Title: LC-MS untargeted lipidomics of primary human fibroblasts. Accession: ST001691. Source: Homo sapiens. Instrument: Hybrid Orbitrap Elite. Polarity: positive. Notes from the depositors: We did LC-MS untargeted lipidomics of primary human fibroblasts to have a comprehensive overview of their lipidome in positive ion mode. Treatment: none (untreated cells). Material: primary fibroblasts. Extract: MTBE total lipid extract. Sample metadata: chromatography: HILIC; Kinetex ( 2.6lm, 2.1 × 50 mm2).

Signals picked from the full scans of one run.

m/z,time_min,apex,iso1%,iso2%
408.245,0.21,7.8e3,-,-
516.389,0.21,7.6e3,-,-
496.420,0.21,7.6e3,-,-
415.325,0.21,5.6e3,-,-
472.436,0.21,4.8e3,-,-
404.300,0.21,4.4e3,-,-
405.300,0.23,6.2e3,-,-
572.416,0.23,6.1e3,-,-
210.185,0.23,6.1e3,-,-
355.285,0.23,5.9e3,-,-
385.258,0.23,5.0e3,-,-
326.254,0.24,6.3e3,-,-
217.162,0.24,5.3e3,-,-
253.216,0.24,5.3e3,-,-
235.154,0.24,4.6e3,-,-
766.692,0.24,4.3e3,-,-
441.321,0.25,6.3e3,-,-
513.397,0.25,5.9e3,-,-
363.172,0.25,5.5e3,-,-
592.457,0.25,5.5e3,-,-
429.405,0.25,4.9e3,-,-
485.366,0.25,4.8e3,-,-
287.085,0.25,3.5e3,-,-
399.274,0.27,7.0e3,-,-
301.141,0.27,7.0e3,-,-
678.255,0.27,6.0e3,-,-
852.802,0.27,5.2e3,-,-
455.348,0.27,5.1e3,-,-
502.337,0.27,5.0e3,-,-
399.322,0.27,4.7e3,-,-
495.813,0.28,7.6e3,-,-
381.263,0.28,5.8e3,-,-
388.394,0.28,5.0e3,-,-
331.169,0.28,4.3e3,-,-
602.426,0.28,4.2e3,-,-
386.290,0.29,8.7e3,-,-
654.457,0.29,8.0e3,-,-
425.363,0.29,6.7e3,-,-
596.452,0.29,5.6e3,-,-
656.474,0.29,4.9e3,-,-
